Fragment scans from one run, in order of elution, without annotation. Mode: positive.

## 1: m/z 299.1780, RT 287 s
strong: 299.1825
weak: 121.1022,239.1696,183.9987,136.1178,161.1343,206.0508,202.9684,89.0561,260.9311,248.9125,151.1490,281.0865,198.8836,81.0291,187.1679,297.1315,163.1108,297.2449

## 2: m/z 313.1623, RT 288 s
strong: 313.1609
weak: 311.1612,311.2103,237.1136,264.1554,208.0602,155.9758,219.1333,259.1239,137.0576,237.0787,286.2323,109.1024,115.0065,132.0817,135.1111,185.0301,262.9537,277.2464,243.8559,296.1918,126.0527

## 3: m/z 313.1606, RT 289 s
strong: 313.1648
weak: 209.1163,255.1226,195.1460,295.2220,311.1807,161.1327,292.0061,210.1167,237.1124,227.0183,96.0527,257.1332,279.2382,158.1273,257.1822,240.0818,204.0946,267.2065,271.0538,201.2003,139.1154

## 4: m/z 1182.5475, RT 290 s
strong: 1182.5488,1180.5513,348.2509
weak: 490.3463,742.5640,874.8851,155.0685,349.2507,212.1293,1162.4929,181.0094,491.3354,1072.0570,987.6625,427.1759,277.1852,286.0871,452.0991,1134.9222,532.0792,968.1454,734.8552

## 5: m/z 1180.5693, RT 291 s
strong: 1180.5519
weak: 348.2446,155.0694,427.2325,205.1030,212.1374,746.2721,274.1475,349.2484,981.3276,482.2256,187.0110,576.6904,929.9911,452.0891,469.2326,665.2961,1167.5522,185.0379,465.2485,480.0821,1176.9733

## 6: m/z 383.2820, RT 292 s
strong: 171.1375
weak: 172.1423,365.2515,366.2510,133.0852,381.1875

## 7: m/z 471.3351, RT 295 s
strong: 171.1378
weak: 453.3066,172.1411,454.3131,471.3362,133.0841

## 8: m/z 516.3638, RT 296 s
strong: 171.1374
weak: 514.3577,497.3341,172.1412,133.0842,498.3313,89.0577

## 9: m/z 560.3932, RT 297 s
strong: 171.1374,558.3836
weak: 541.3572,172.1407,133.0850,89.0580,542.3608,419.2260,177.1111,560.3929,215.1650

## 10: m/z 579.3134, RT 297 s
strong: 579.3124
weak: 483.2924,501.2990,515.8359,134.0925,513.2029,577.2579,319.2343,180.1308,388.9132,391.1440,183.1152,196.9955,450.9974,561.3201,562.0655,459.2115,573.1672,460.3391,544.6796,558.2958,132.1006

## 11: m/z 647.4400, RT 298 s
strong: 171.1377
weak: 647.4425,629.4095,172.1408,89.0584,133.0858,177.1129,630.4154,507.2771

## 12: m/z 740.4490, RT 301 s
strong: 740.4512
weak: 595.3360,693.2993,588.2307,523.2695,738.5258,738.7142,738.1654,236.1488,134.0872,339.1159,173.1414,323.1764,668.9399,212.1588,433.3206,717.0996,155.0676,333.1325,668.0309

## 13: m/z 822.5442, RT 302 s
strong: 171.1371,822.5533,89.0596
weak: 172.1393,133.0851,806.5378,805.5131,819.5239,215.1665,205.1054,195.1251,203.0082,127.1134,259.1653,526.0632,819.3912,820.9893,343.1439,134.0874,87.0434,155.0692,515.9454

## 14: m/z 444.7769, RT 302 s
strong: 171.1394
weak: 265.1798,301.2319,80.0589,427.3398,121.9665,443.2760,248.1427,117.0342,145.0452,147.1224,372.6649,87.0427,168.0906,207.1278,216.1299,283.9888,295.6844,407.2751,125.1339,243.1758,294.1950

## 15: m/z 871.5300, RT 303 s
strong: 871.5279
weak: 171.1364,867.5729,301.1586,761.4199,87.0413,357.1001,190.1172,745.7113,173.0798,579.3306,626.4666,133.0818,578.3102,869.3688,543.2858,833.3486,195.1167,322.1472,527.3055,567.0108,157.0239

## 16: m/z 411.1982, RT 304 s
strong: 411.2014
weak: 409.2127,149.1300,351.1721,409.1769,291.1573,119.0872,167.1406,155.0725,168.1509,233.0305,369.0876,371.1624,150.1401,177.1282,313.1462,80.9491,271.1085,353.0575,163.1111,198.1066,341.0477

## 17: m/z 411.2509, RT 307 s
strong: 411.2463
weak: 409.2208,352.1827,150.1375,291.1571,149.1299,349.1947,368.0132,351.1767,147.1181,122.1023,225.0110,409.1830,247.1641,239.1520,409.2968,142.9151,295.0341,190.1684,221.1518,231.1337,197.9748

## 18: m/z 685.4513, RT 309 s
strong: 343.2246
weak: 344.2312,357.1440,89.0545,177.1191,168.1075,371.2059,626.0235,121.1054,166.0815,289.2250,391.1485,171.0461,105.0584,297.2252,268.1005,275.1154,644.2826,287.1389,542.6245,101.0539,260.7089

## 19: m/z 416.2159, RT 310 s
strong: 119.0848
weak: 135.0785,120.0888,416.2125,409.1582,91.0532

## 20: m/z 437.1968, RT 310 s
strong: 437.1915
weak: 249.1864,189.1649,431.1380,131.0837,404.4555,259.1714,303.1129,322.9161,369.1561,89.0586,161.0066,275.2045,389.1047,142.9358,431.0884,199.0458,274.9823,390.1765,430.1508,121.0996,179.0812

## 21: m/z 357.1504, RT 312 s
strong: 357.1462
weak: 355.2274,273.2650,311.0952,275.0772,183.0514,258.9580,169.0950,179.1479,203.1724,321.2503,170.0579,77.0007,341.2586,316.1574,165.1271,284.1034,304.2326,314.1765,173.0032,197.0223

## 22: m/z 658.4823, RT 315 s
strong: 175.1313,117.0888,233.1764
weak: 173.1209,291.2164,655.3087,234.1804,100.0784,343.1435,81.0673,141.1323,213.9824,118.0969,349.2530,209.1002,314.7901,532.2468,133.0869,142.9350,116.0777,186.0812,529.0987

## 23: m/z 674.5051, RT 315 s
strong: 117.0889,674.5089,357.1515,123.1150,175.1278,177.1010,493.2658,330.1628,589.3562,201.0157,658.4952,637.5665,212.1387,231.1711,234.9484,361.2397,497.2767,550.2576,217.1965,330.2062,205.0314,365.1064

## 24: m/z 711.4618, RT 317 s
strong: 367.2240,385.2354,368.2304
weak: 368.1950,709.4407,287.1727,153.0970,371.1690,177.1096,242.2892,408.2516,591.2877,648.4052,651.2895,133.1002,313.1788,709.2903,345.2467,369.2789,628.3343,145.0588,135.1139

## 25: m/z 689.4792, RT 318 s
strong: 345.2403,346.2462
weak: 327.2293,357.1457,347.2467,358.1529,97.0620,272.2093,359.1454,271.2001,428.2903,215.1455,327.8644,135.1182,644.9750,316.2553,191.1766,173.0550,375.1646,647.1931,253.1940,639.2922

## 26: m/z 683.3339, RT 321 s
strong: 357.1441,371.1628
weak: 372.1686,681.3102,571.3520,358.1442,291.1644,371.2425,669.4536,436.3270,171.1366,239.1707,680.4500,127.1378,157.1019,279.2366,345.0901,241.0763,310.6904,165.0637,177.1100,201.1159

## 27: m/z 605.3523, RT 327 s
strong: 605.3520
weak: 217.1132,291.2007,343.2184,542.2825,545.2249,601.0759,251.1617,368.2377,603.8104,277.1816,161.0051,131.0463,141.0528,267.0326,183.0769,469.1678,455.2913,482.2669,160.1212,349.2088,587.3045

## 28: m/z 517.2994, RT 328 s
strong: 517.2983
weak: 199.1309,515.3014,515.2640,502.2712,230.1150,503.3207,89.0576,240.9862,512.1054,172.1392,366.2302,460.3183,109.0972,163.1539,385.3040,181.0836,170.9271,169.0845,409.3208,501.3004,198.1275

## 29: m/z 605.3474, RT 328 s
strong: 605.3473
weak: 199.0479,200.1336,591.3524,168.1057,199.1254,550.6422,136.9314,419.1734,415.1913,248.2044,489.3436,595.2701,187.1468,307.1868,485.2385,195.1303,537.3403,240.9871,316.1863,317.2300,130.0440

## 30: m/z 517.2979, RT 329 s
strong: 517.2974
weak: 515.3171,199.1313,149.0958,392.2380,289.1812,345.2577,457.2965,239.1487,512.1148,180.1094,107.0843,154.0572,177.1221,364.2929,153.0246,277.2187,306.1315,331.1748,171.1406,175.0875,240.9137

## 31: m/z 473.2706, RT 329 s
strong: 473.2746,405.1601
weak: 222.9862,410.1586,233.1925,284.8503,161.1309,235.2144,423.1727,89.0583,144.0993,151.0717,127.0738,276.9953,413.2527,321.2263,389.1505,438.3000,300.2541,313.1765,388.1559,428.1865

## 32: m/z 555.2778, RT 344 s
strong: 555.2807,495.2605
weak: 117.0886,177.1293,552.4034,315.2251,116.1240,135.0550,389.9153,87.0425,241.1944,107.0824,200.1381,353.2121,433.2543,552.3270,121.0993,219.1073,276.1516,511.1685,552.3709,211.0875

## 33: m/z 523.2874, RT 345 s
strong: 523.2920
weak: 521.2761,345.2041,465.2463,405.2259,133.1015,463.2635,121.1028,403.2431,149.1352,165.1237,507.4045,161.1330,157.0999,204.1827,85.0962,521.3422,263.1955,135.0796,384.2462,466.2419,297.1907

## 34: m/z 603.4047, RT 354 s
strong: 603.4113,147.1174,102.0669,145.0993,229.1951,601.3940
weak: 133.0851,529.2916,481.2668,601.3547,199.1259,131.0859,80.0564,213.1831,601.3104,159.1200,199.1500,207.1309,173.1295,269.2238,421.2481,556.4687

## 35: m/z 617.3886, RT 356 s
strong: 540.0068,617.3846,475.9928,558.0150,269.9380,413.9746,477.9898,245.9354,227.9257,393.9698,351.9635,247.9312,331.9532,290.9247,246.9201,349.9595,455.9906,289.9390
weak: 89.0563,287.9487,391.9764,243.9407

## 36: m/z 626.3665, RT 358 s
strong: 623.0310
weak: 624.0339,623.3162,286.0689,626.3577,541.0121,622.0266,624.3062,292.3008,228.9135,165.0901,133.0856,622.9721,269.9352,287.9461,331.9541,246.9205,563.2781,263.9503,312.9533,624.3622,289.9477

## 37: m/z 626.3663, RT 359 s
strong: 623.0323
weak: 624.0323,626.3673,623.3044,286.0654,177.1119,563.2872,624.3080,292.2999,245.9331,541.0041,534.3184,87.0416,393.9704,291.2490,133.0867,247.9360,269.9357,478.9926,332.9595,564.2903,559.0096

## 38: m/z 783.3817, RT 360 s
strong: 783.3721,781.4031,723.3660,661.3582,721.3766,483.2694
weak: 603.3242,663.3234,724.3804,177.1101,221.1561,541.3129,725.3618,146.1115,440.1833,117.0908,341.1838,481.2859,576.6837,376.1897,595.3219,719.3399

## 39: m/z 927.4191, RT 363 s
strong: 927.4254
weak: 867.4039,925.4470,868.4126,121.1022,808.3773,197.1304,747.3632,565.3055,305.2343,223.1542,807.3814,865.4147,627.3072,869.4106,924.4749,925.5565,685.3610,365.2517,317.2365,319.1482,924.5622

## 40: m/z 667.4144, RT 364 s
strong: 89.0568,667.4108,133.0847,665.4247,247.2028,209.1126,300.1963,355.2299,221.1409,155.0984,317.8574,323.2042,661.7308
weak: 87.0400,336.1926,405.2546,647.3477,309.1898,268.1565,232.1263,466.8736,102.0701

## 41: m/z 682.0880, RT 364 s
strong: 89.0567,682.0854,680.0997,133.0869,680.4344
weak: 678.4026,210.1156,247.2056,221.1330,355.2358,166.1006,165.0951,177.1098,291.2399,204.0849,385.1799,124.0748,311.2051,144.0746,85.1000,331.1713,503.2898

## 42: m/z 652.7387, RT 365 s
strong: 652.7292,177.1121,133.0852,89.0582,210.1143,291.2302,117.0887,127.1459,87.0427,221.1418,650.7474,165.0926,199.1671,124.0806,647.0592,651.0844
weak: 102.0655,147.0775,407.2033,188.1022,298.1717,281.1658

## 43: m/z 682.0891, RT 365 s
strong: 682.0848,89.0582,680.4361,133.0856,680.0942,177.1106,678.4106,407.2014,232.1313,247.2121,121.0641
weak: 333.2125,85.0986,144.0757,117.0896,210.1180,287.1511,309.1894,124.0803,363.1759,495.2546,451.2278

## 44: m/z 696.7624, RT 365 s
strong: 637.3248,133.0849,696.7670,89.0586,695.1114,577.2985,221.1357,291.2294,694.7704,177.1111,166.0884,635.3364,451.2332,517.2778
weak: 298.1727,398.2419,638.3150,129.0679,518.2705,117.0728,315.2244,691.0813

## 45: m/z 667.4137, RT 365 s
strong: 89.0577,667.4057,133.0844,665.4275,177.1106,221.1387,247.2085,85.0984,619.6863,665.7601
weak: 291.2218,121.0638,117.0934,407.2059,210.1147,131.0698,102.0690,165.0890,335.2603,87.0421,144.0742,333.2139

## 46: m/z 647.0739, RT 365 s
strong: 89.0583,133.0843,177.1110,221.1373,247.2027
weak: 265.1642,124.0813,291.2366,407.2038,87.0425,85.0996,175.0952,495.2578,102.0643,190.1162,363.1751,121.0623,645.0432,131.0672,146.0928,645.3970,155.0984

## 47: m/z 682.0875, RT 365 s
strong: 682.0867,133.0846,177.1109,89.0578,680.4337,680.1007
weak: 221.1401,676.4093,247.2075,124.0811,144.0759,87.0419,451.2267,676.0759,117.0908,674.7542,121.0620,209.1172,265.1663,254.1420,165.0894,355.7280

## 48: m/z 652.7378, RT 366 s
strong: 89.0579,133.0849,652.7319,651.0853,650.7509,177.1095,221.1395,121.0644
weak: 451.2323,647.0621,291.2338,144.0747,166.0892,247.2068,188.1018,87.0410,650.3931,495.2541,127.1444,191.1073,122.0638,124.0793

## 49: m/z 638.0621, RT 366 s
strong: 638.0594,133.0846,89.0582,177.1114,636.3996,636.0738,166.0906,247.2044,210.1190,291.2290
weak: 632.0562,221.1395,85.0993,254.1452,144.0751,451.2273,630.7319,87.0410,127.1461,333.2129,495.2593,630.4057

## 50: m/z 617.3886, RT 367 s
strong: 133.0848,89.0582,177.1107,87.0417,221.1376,291.2332
weak: 146.0934,155.0981,124.0802,85.0995,540.0046,121.0636,243.1502,165.0890,199.1245,144.0773,451.2271,166.0915,265.1643,127.1478,407.2036,102.0659

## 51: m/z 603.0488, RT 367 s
strong: 133.0853,89.0577,177.1108,124.0803,121.0633
weak: 85.0997,221.1379,80.0523,199.1263,247.2066,165.0905,265.1648,243.1513,146.0926,155.0989,291.2305,168.1058,601.0463,87.0418,407.2010,178.1144,175.0946

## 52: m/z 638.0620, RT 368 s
strong: 133.0850,89.0575,638.0560,177.1131,85.0987,636.0775,636.4030,121.0641,407.2028,291.2324
weak: 247.2055,166.0903,199.1248,127.1473,144.0771,188.1040,124.0794,630.4026,87.0417,165.0899,265.1624,221.1380

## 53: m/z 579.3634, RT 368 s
strong: 133.0849,89.0579,177.1122,85.0991,121.0646,166.0897,221.1371
weak: 87.0418,247.2045,165.0908,124.0798,188.1014,155.0970,144.0772,291.2292,210.1189,254.1424,333.2142,495.2517,265.1610,451.2308,407.2001

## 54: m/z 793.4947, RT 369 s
strong: 790.9995,791.4990,133.0855,89.0581
weak: 177.1113,247.2052,291.2306,265.1626,243.1523,199.1249,131.0676,221.1345,175.0965,155.0978,124.0803,127.1454,121.0634,85.0993,165.0920,166.0888,782.9821,451.2279

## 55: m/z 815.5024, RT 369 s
strong: 813.5126,813.0132,133.0846,89.0576
weak: 227.1989,177.1117,247.2080,291.2330,144.0757,85.0984,811.5381,121.0644,87.0419,812.5499,221.1397,243.1511,175.0942,451.2318,804.4924,363.1803,265.1645,124.0803

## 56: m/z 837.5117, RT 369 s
strong: 837.5024,835.0255,835.5265,227.2011
weak: 133.0851,89.0584,177.1106,834.5815,221.1377,247.2045,87.0420,228.2025,291.2314,243.1513,451.2316,121.0632,794.4540,248.2083,85.1005,165.0936,102.0636,407.2025

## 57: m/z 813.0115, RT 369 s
strong: 813.0106,133.0851,89.0573,811.0349,810.5336,247.2058
weak: 177.1113,227.1994,291.2321,87.0411,144.0763,131.0692,166.0884,221.1375,175.0969,124.0794,243.1542,495.2623,146.0923,147.0798,407.2031,805.0006

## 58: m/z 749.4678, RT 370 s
strong: 746.9717,747.4745,133.0852,89.0577
weak: 177.1113,221.1381,265.1652,291.2309,247.2047,243.1505,746.5219,87.0424,175.0973,738.4583,227.1993,144.0768,199.1256,309.1905,121.0644,706.3963,287.1764,147.0809

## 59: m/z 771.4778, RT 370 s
strong: 768.9845,769.4859,227.2011,133.0846,89.0579,177.1110,247.2054
weak: 221.1388,291.2309,265.1626,228.2036,175.0981,87.0421,273.2192,144.0742,451.2295,131.0682,335.2579,155.1012,117.0893,767.5060,146.0934

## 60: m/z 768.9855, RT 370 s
strong: 768.9854,133.0852,227.1998,89.0581,766.5050,767.0125,247.2041,177.1109
weak: 221.1387,291.2329,265.1654,175.0976,87.0426,85.0995,144.0773,199.1258,124.0801,165.0908,121.0638,243.1514,757.9894,760.9772

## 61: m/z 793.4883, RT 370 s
strong: 793.4770,227.2007,790.9969,791.5004
weak: 133.0850,89.0583,790.5518,228.2033,177.1117,247.2033,291.2321,87.0427,265.1630,221.1396,131.0694,243.1514,121.0628,782.4877,85.0997,451.2292,134.0869,495.2570

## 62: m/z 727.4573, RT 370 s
strong: 724.9581,725.4600,227.1998,133.0847,177.1119,89.0582,221.1388
weak: 247.2048,291.2333,243.1521,144.0768,87.0420,716.4439,175.0928,265.1666,165.0898,335.2563,309.1906,131.0687,85.0993,451.2318,121.0647

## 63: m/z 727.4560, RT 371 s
strong: 227.2006,724.9595,725.4601,133.0850,177.1123,89.0583
weak: 265.1626,228.2057,221.1381,291.2328,247.2041,199.1243,243.1512,87.0422,175.0959,131.0678,353.2179,309.1912,165.0895,85.0982,335.2556,121.0627

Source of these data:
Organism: Homo sapiens
Acquired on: maXis impact HD
Sample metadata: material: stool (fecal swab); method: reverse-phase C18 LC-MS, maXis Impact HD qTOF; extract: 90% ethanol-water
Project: American Gut Phase 1 - Metabolomics
Repository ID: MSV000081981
